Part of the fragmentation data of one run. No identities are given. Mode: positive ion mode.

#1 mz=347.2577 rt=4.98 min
90.9634:5  112.1008:6  165.0433:6  210.1273:7  241.2640:7  242.8413:6  266.1768:4  302.0151:7  303.8771:8  324.8807:6  345.2397:11  347.2542:100

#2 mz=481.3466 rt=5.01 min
151.1110:8  155.0666:8  159.9294:5  182.9751:8  183.1000:7  183.1380:7  187.1488:5  188.8583:5  201.1612:8  203.1422:6  294.1335:5  297.2533:5  305.9873:9  311.1996:6  319.2262:7  343.2231:11  343.2726:6  397.8144:7  402.9529:7  419.0752:6  423.3546:9  445.3250:6  447.3137:5  447.3475:11  449.3549:6  462.2698:8  479.3468:17  481.3494:100

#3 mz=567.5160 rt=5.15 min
123.1194:6  178.9817:8  296.8350:7  299.3039:8  300.3102:13  311.1487:7  312.3246:7  327.3375:21  341.1505:6  346.7838:6  351.2956:8  373.2014:6  452.2074:6  484.7974:7  499.2855:7  506.0891:6  525.3107:9  531.2390:7  531.3063:7  531.3302:7  531.3677:8  531.4476:8  543.2926:7  550.5029:7  551.4773:7  565.3945:7  565.5723:35  567.5165:100

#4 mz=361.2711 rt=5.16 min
90.9762:6  201.9869:6  247.1037:9  268.3077:8  300.1881:6  302.0176:4  359.3657:5  361.2705:100

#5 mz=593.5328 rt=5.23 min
115.0830:10  149.1338:9  183.0908:9  197.0465:9  202.1271:13  245.2346:11  264.2379:10  283.2627:11  296.2430:14  314.7602:8  337.2090:8  341.2420:11  347.1557:10  385.3143:9  411.3320:10  421.1426:9  427.3168:11  534.0129:10  557.3399:12  573.8813:8  575.5202:13  575.5533:14  576.4296:12  576.5168:14  577.5246:24  590.6026:8  591.4296:14  593.5319:100

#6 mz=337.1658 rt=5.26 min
79.0545:12  83.0875:10  109.0989:10  123.1150:12  139.0042:11  163.9499:11  165.0196:18  170.9967:14  186.9792:20  189.0064:25  189.1673:17  190.0066:11  191.0075:13  197.0486:10  199.0002:20  207.0655:14  217.0385:35  225.0181:12  225.0423:42  237.0921:11  241.0552:16  245.0442:11  255.0955:11  266.1589:10  303.2974:10  319.3035:25  335.1482:30  337.1674:100

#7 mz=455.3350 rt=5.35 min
101.0731:12  147.0656:10  164.0809:9  168.1035:8  184.8819:9  223.1636:5  243.0783:7  249.0559:8  249.2550:10  279.2300:14  298.1771:7  303.0902:5  337.3011:9  357.8710:12  381.3242:9  391.3225:6  393.3409:9  395.3758:8  406.7344:8  423.3166:8  435.3092:6  435.4009:7  436.4191:6  437.3376:10  439.3830:7  448.2347:13  452.7646:11  455.3410:100

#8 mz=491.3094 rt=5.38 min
135.1200:11  167.1118:14  175.1528:15  177.1260:13  187.1474:12  195.1305:12  211.0696:12  213.1639:12  265.2122:13  267.1278:12  268.1387:13  269.1311:15  279.2227:12  310.1184:13  321.2679:11  329.9591:26  333.2361:29  333.2820:12  334.2821:12  335.0708:12  341.2910:18  355.2882:11  445.1799:16  453.2924:12  455.3482:15  475.3776:13  489.3588:100  491.3057:25

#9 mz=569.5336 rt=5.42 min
91.0217:1  138.1357:1  182.1117:1  237.1619:1  242.1975:1  283.3010:1  288.8946:1  295.2853:1  307.1595:1  311.3218:1  312.3093:1  313.2862:2  315.1954:2  317.2468:1  327.3368:2  328.3353:1  342.7845:1  347.2229:1  509.3051:1  513.2876:1  520.3116:1  527.3094:2  535.3320:2  551.5226:6  552.5212:2  566.5740:3  567.3992:1  569.5328:100

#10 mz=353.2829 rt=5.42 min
75.0296:14  77.0061:28  96.0342:13  113.0789:15  115.0564:29  125.1345:14  131.0881:17  170.9928:25  171.1377:14  189.0086:17  197.9877:16  209.0931:13  271.2449:15  285.0099:16  294.8566:21  298.1349:18  313.1630:14  313.2969:19  314.1705:16  319.3073:17  331.3007:100  333.3015:13  334.2860:17  335.2993:17  349.1867:30  349.3208:15  351.2166:53  351.2426:52

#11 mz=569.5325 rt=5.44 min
148.0908:2  197.0787:3  221.0011:2  273.1328:2  274.1802:2  282.2781:5  298.2864:2  301.2186:3  311.3122:4  313.2876:2  317.2488:3  327.3296:2  376.3634:2  391.3561:2  401.1293:3  491.2775:2  501.3843:2  525.3160:2  549.4638:2  551.5297:9  552.5287:2  553.5173:3  566.2367:2  566.3917:2  566.4426:2  566.5672:3  567.4061:4  569.5316:100

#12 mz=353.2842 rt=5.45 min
77.0040:21  95.0845:7  113.0772:20  118.0665:9  131.0838:18  143.0884:8  147.0846:8  149.0969:9  155.0853:5  156.9767:12  172.9970:12  181.1248:7  193.1926:10  198.1151:7  282.8424:4  295.2814:6  298.2236:8  306.9444:5  310.3478:5  313.2952:37  323.1536:12  330.2892:8  331.1615:6  331.3068:100  335.2803:6  349.3070:9  353.2839:37

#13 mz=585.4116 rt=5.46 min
107.9666:11  185.1245:9  217.1203:8  253.2386:10  262.1886:11  263.1559:11  273.2191:12  291.1935:8  296.0576:11  302.2221:18  303.1543:10  309.1036:12  317.1696:9  327.2030:13  352.2238:16  361.2343:86  362.1435:9  362.2336:36  468.2199:11  474.3480:12  530.3691:10  544.2025:11  551.4419:9  564.1783:10  566.4865:13  582.5761:10  583.4055:11  585.4141:100

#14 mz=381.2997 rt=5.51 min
155.1406:13  174.9921:10  185.0070:8  193.0328:10  202.9891:9  209.0751:9  215.0158:12  217.0321:10  235.0796:8  241.0546:9  243.0625:14  259.0810:11  262.0869:11  291.0824:9  300.2617:8  309.1279:15  324.0453:9  335.1574:12  337.2289:10  338.3431:15  339.1864:30  341.1815:21  341.2641:9  357.1913:61  358.1886:11  359.1907:14  375.1909:10  381.3015:100

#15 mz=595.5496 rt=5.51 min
159.0133:8  184.8416:9  219.9672:8  265.2540:12  277.1448:9  279.2343:9  303.0862:10  306.2148:8  311.3087:10  313.3365:9  317.2440:10  321.2854:7  373.1890:7  385.3026:7  385.3470:8  391.1989:10  393.2002:8  420.3578:8  449.2550:8  449.3215:7  511.4194:7  539.4561:10  557.3677:7  575.4692:13  578.5416:8  593.3038:9  593.3535:9  595.5459:100

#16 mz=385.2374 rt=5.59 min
123.0377:5  158.9610:8  246.2415:8  269.1416:9  295.1351:9  312.0572:4  321.3169:7  322.3131:7  328.8265:6  358.1974:6  364.2836:10  381.7111:5  382.3310:5  383.1711:5  383.3152:6  385.2391:100

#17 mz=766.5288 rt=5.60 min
108.0935:10  203.1828:8  218.8574:8  247.1545:9  337.2852:10  339.2895:30  378.9635:9  404.3406:9  407.3241:8  409.2812:7  463.2148:9  512.3592:8  541.4518:11  553.8003:9  561.3198:8  608.4097:8  614.3939:11  623.5205:21  624.5064:11  625.5269:100  626.5327:57  627.5186:12  651.2167:9  676.9492:12  693.1893:8  700.3846:8  727.4981:8  766.5311:28

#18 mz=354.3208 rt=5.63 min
77.0043:8  85.0462:9  91.0585:7  95.0174:7  101.0382:7  111.0630:11  117.0713:8  129.0685:8  131.0317:8  131.0887:15  132.0837:8  147.0840:9  148.0765:11  157.0121:9  187.1525:13  189.1541:8  206.1612:6  217.9193:7  226.2236:6  228.8629:9  294.2550:7  295.2968:7  314.2956:10  331.3047:100  332.2990:13  349.3129:9  352.3300:11  354.3237:53

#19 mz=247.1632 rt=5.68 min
124.0857:100  125.0936:9  148.0820:8  206.1414:7  211.1238:10

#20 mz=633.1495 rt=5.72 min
80.9506:2  156.0221:2  163.0748:2  169.0618:2  225.0736:3  226.0609:3  281.0563:2  300.8538:2  321.2511:2  331.0988:2  355.0704:4  356.0695:3  357.0650:4  358.0685:2  362.0240:2  371.1190:2  372.1067:9  373.0983:9  374.1147:2  431.0821:2  432.0826:2  446.1278:2  447.1203:3  484.0201:2  497.7463:2  589.8339:2  616.0023:2  633.1498:100

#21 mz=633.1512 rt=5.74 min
80.9475:3  141.0927:3  197.1358:3  223.0622:4  224.0524:3  226.0741:3  248.9897:3  283.0600:3  306.8235:2  331.1051:3  332.1146:4  344.1048:2  353.2206:2  354.1506:3  355.0658:4  357.0657:4  358.0715:3  361.0258:6  371.1021:3  372.0930:3  373.1042:16  374.1019:3  431.0858:4  449.2553:3  629.2473:2  630.2397:6  631.4532:6  633.1508:100

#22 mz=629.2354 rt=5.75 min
102.1002:3  146.0621:4  191.0026:3  223.0636:4  283.0551:3  297.0877:4  299.1071:3  313.1867:3  325.1964:3  331.1042:100  332.1053:24  343.0092:3  343.1036:63  344.1031:14  345.0999:3  355.0691:10  359.0346:5  361.1277:3  371.0980:5  372.1022:6  373.1106:3  373.1745:3  412.3128:2  462.2492:3  498.2484:3  615.4542:3  627.5627:3  629.2358:31

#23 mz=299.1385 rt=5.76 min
84.8700:3  139.1502:3  157.0908:2  169.1180:4  179.0958:2  189.1653:3  196.0937:3  211.0831:3  211.1155:3  212.1289:3  225.0774:3  225.1019:3  226.1092:4  227.1181:3  230.1201:4  238.1204:4  239.1201:5  241.0885:3  252.0936:2  259.1361:3  267.1828:6  271.1415:9  272.1441:3  280.1113:4  283.1064:3  283.1558:4  297.1289:3  299.1399:100

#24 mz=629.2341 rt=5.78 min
143.0321:4  184.8798:3  199.1689:4  210.9432:5  241.0871:4  248.2314:4  301.2545:3  331.0404:3  331.1046:100  332.1078:25  332.4076:3  333.1111:4  343.1055:50  343.2244:3  344.1056:5  357.0650:3  371.0996:8  373.2910:3  392.3033:3  493.4205:4  504.1468:3  541.1181:3  590.5309:3  615.4745:4  616.4442:5  626.2921:3  627.4635:4  629.2348:81

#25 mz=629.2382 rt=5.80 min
151.1123:7  219.0460:7  235.0966:6  287.0744:6  329.2394:6  331.1032:100  332.1012:12  333.1087:6  343.0474:6  343.1049:35  343.2207:5  349.1147:5  357.0729:5  359.0319:8  412.0509:5  412.3709:7  430.3846:5  462.3886:5  466.2999:6  483.1632:5  520.2858:7  526.1368:5  592.4935:5  626.0654:5  626.3447:8  626.4658:10  627.3157:9  629.2407:55

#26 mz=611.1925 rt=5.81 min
81.0670:12  179.1414:14  199.0731:11  215.1848:12  221.0796:27  239.1005:15  265.0262:11  267.0043:23  277.1157:10  282.2119:11  299.0406:10  309.1257:10  310.1249:10  336.2343:12  338.1724:12  355.0089:13  355.0671:51  356.0644:13  365.1618:13  408.3630:13  431.3525:10  552.3856:10  575.5458:20  590.3945:11  592.4498:11  608.3058:11  609.3394:100  611.1927:10

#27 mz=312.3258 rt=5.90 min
111.1157:6  154.0647:6  239.2362:7  250.8171:8  253.1429:8  312.3268:100

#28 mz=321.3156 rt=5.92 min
95.0856:12  127.1105:8  135.1169:13  149.1271:11  174.0058:9  203.8713:9  209.0382:12  223.2067:8  263.1624:9  264.1297:5  300.9764:10  303.3071:16  304.3030:5  310.0097:14  321.3184:100

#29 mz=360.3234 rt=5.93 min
167.9938:4  173.0973:7  213.0438:6  342.3131:4  360.3275:100

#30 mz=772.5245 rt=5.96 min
95.0448:8  135.0853:9  137.1348:9  141.0202:8  164.0061:17  271.9818:9  323.1104:14  385.2693:24  386.2721:12  387.2764:24  390.2758:11  391.0335:9  414.2165:10  496.7324:9  506.2823:13  509.2900:13  568.9654:9  631.4867:19  632.5219:11  635.5382:19  713.4040:11  727.4641:13  729.4747:10  730.4761:13  731.4830:9  769.4949:15  770.5069:14  772.5283:100

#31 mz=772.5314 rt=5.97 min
167.9784:13  173.1334:9  184.0748:22  219.9043:11  226.8877:9  269.0195:10  269.2271:10  285.2220:13  305.2803:10  385.2698:37  386.2762:40  390.2943:10  522.9709:9  582.9955:9  626.9255:12  631.5042:30  632.4948:19  633.5047:11  728.6000:10  729.4861:40  730.4902:16  732.7607:9  738.5531:10  768.4745:11  768.5177:14  769.4820:16  770.6599:10  772.5238:100

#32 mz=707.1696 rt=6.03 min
152.0394:3  182.8943:3  184.0749:9  223.0430:2  223.0652:3  234.1016:3  268.9634:3  282.0569:3  361.0262:4  371.1086:6  373.1000:9  374.1007:2  380.7947:4  430.0867:3  431.0939:7  447.1109:3  461.3348:3  481.2291:3  567.4997:3  645.0688:2  645.5081:2  671.4583:3  687.9291:3  691.2531:4  703.5597:3  704.2123:3  704.5308:3  707.1699:100

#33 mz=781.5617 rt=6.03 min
184.0729:100  185.0753:4  636.5450:2  781.5624:12

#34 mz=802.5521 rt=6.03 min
146.9795:9  184.0725:100  185.0764:11  185.9851:5  199.0076:4  200.1194:5  261.1550:6  309.9496:4  343.7584:4  378.2006:5  384.0777:4  445.2724:4  449.2813:5  464.7953:4  473.1262:4  487.2322:5  509.1500:4  559.5178:6  619.4725:8  621.4750:4  640.6168:8  662.5572:4  675.5391:4  743.4466:9  744.4643:6  760.9197:4  761.1113:4  800.5873:5

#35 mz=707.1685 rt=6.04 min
91.0597:2  140.9089:2  143.0890:2  169.0553:2  184.0771:3  223.0627:6  267.0081:2  301.0711:2  303.8539:3  326.9820:2  355.0654:3  357.0809:3  366.7595:2  371.1043:5  372.0981:3  373.0985:8  374.1042:3  430.0917:3  431.0918:2  433.0951:2  438.7252:2  446.1255:2  447.1201:3  448.1357:2  460.8507:2  565.4257:2  705.5017:2  707.1688:100

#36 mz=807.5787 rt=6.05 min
146.9803:3  184.0722:100  185.0688:5  242.8353:2  313.9634:2  327.2336:2  479.3442:2  562.5316:2  620.4734:3  653.4330:2  687.4254:3  691.3343:4  734.1534:3  742.7448:2  745.5021:2  803.5423:4  805.5484:3  807.5739:25

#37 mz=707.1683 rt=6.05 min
82.9453:3  140.0728:2  154.0474:2  168.0549:2  184.0677:2  281.0475:2  282.0552:3  283.0546:2  317.8957:2  355.0622:3  356.0535:2  357.0699:7  359.0293:3  360.0268:3  371.1021:3  372.1058:3  373.1018:3  374.1032:3  400.2129:2  408.7560:2  429.0775:3  431.0345:2  431.0852:4  431.1478:2  446.1207:2  483.3203:2  650.5597:2  707.1722:100

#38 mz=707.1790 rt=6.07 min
185.0816:40  187.0849:44  191.9002:67  197.9243:62  205.0223:54  225.0605:44  232.9743:41  253.0161:41  287.0055:46  301.0670:51  304.8815:54  342.0303:51  349.3148:44  355.0887:52  356.0656:87  360.0211:49  430.0958:43  460.3652:52  507.1874:57  528.4836:43  541.4460:49  547.1697:54  591.2467:43  663.5556:59  666.0206:41  704.4595:54  704.5396:75  705.5233:100

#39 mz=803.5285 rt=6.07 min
184.0729:100  185.0778:8  186.0774:4  231.0343:3  300.2932:3  300.8089:3  348.2568:3  352.7897:3  363.0220:3  487.2492:4  519.6972:3  533.4678:3  542.2562:3  559.5132:4  574.3920:4  597.4918:4  619.4669:4  679.4637:3  742.3448:3  743.4610:12  744.4594:6  745.4208:3  756.5107:3  784.5578:3  799.5418:6  800.5767:4  801.5873:3  801.9968:3

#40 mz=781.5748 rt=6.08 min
124.9962:2  184.0730:100  185.0755:5  427.7595:2

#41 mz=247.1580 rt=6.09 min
124.0864:100  125.0891:9  188.0883:8

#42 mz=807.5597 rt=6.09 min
135.1180:2  184.0720:100  185.0731:4  210.8894:2  263.0327:2  415.0449:2  469.1958:2  559.5214:3  577.4605:2  598.5005:3  612.9244:2  615.3835:2  745.4744:2  767.3411:2  803.5380:5  805.5751:4

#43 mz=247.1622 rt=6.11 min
123.9116:8  124.0869:100  125.0909:16  136.9705:6  143.0839:6  148.0839:4  204.8489:5  206.1367:6  247.1645:16

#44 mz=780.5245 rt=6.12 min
124.9993:2  184.0738:100  185.0750:8  559.5169:2  635.5479:3

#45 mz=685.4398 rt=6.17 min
80.9481:7  148.9821:8  184.0727:5  281.1543:7  284.8195:8  357.0533:7  364.7770:8  391.8975:6  409.0287:8  414.3025:5  438.8668:5  448.7389:6  459.2233:7  512.8596:9  513.9244:6  543.2867:8  553.9572:7  558.0193:8  559.5135:11  572.6502:5  587.3585:5  649.4766:8  665.4772:8  671.1626:7  681.8500:6  683.3705:6  683.5612:5  685.4387:100

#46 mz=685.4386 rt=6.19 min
82.9440:7  84.0259:9  105.8540:8  120.9867:7  144.0656:9  178.9031:10  184.0717:16  185.0711:11  191.1017:6  192.9209:6  256.9493:8  263.2733:11  283.0298:8  330.8736:7  369.0859:6  383.0459:8  392.3138:11  455.2777:11  466.9919:7  477.0564:8  537.6309:10  550.7426:10  583.4958:7  585.5752:7  624.6902:9  651.2388:8  670.7661:8  685.4379:100

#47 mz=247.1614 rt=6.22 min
124.0869:100  125.0842:11  126.0940:7  148.0872:15  165.1066:7  187.9978:7  189.1122:6  223.8590:3  230.8983:4

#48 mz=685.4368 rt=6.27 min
82.9462:1  685.4366:100

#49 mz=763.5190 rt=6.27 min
101.0694:100  102.0713:9  145.0225:5  164.0167:8  185.0727:5  200.9539:6  213.9614:5  216.9173:5  281.2866:5  287.2425:5  316.1923:5  329.0486:4  334.2090:5  342.7992:5  361.2622:7  400.7254:5  459.9412:5  597.5071:5  623.5049:7  625.5288:8  626.5643:6  627.5519:13  647.1662:6  675.2535:4  722.4670:4  724.3226:5  726.5219:7  763.5139:5

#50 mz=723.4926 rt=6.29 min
361.2750:4  495.2637:4  551.3295:5  607.3943:5  608.3956:3  663.4540:12  664.4601:5  685.4378:100  686.4382:29  687.4421:6

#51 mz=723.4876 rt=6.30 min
495.2665:3  551.3275:6  607.3936:8  608.3930:3  663.4536:13  664.4550:7  685.4360:100  686.4382:34  687.4444:4

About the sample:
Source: Homo sapiens
Acquired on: maXis
Title: DrugMetabolism
Tags: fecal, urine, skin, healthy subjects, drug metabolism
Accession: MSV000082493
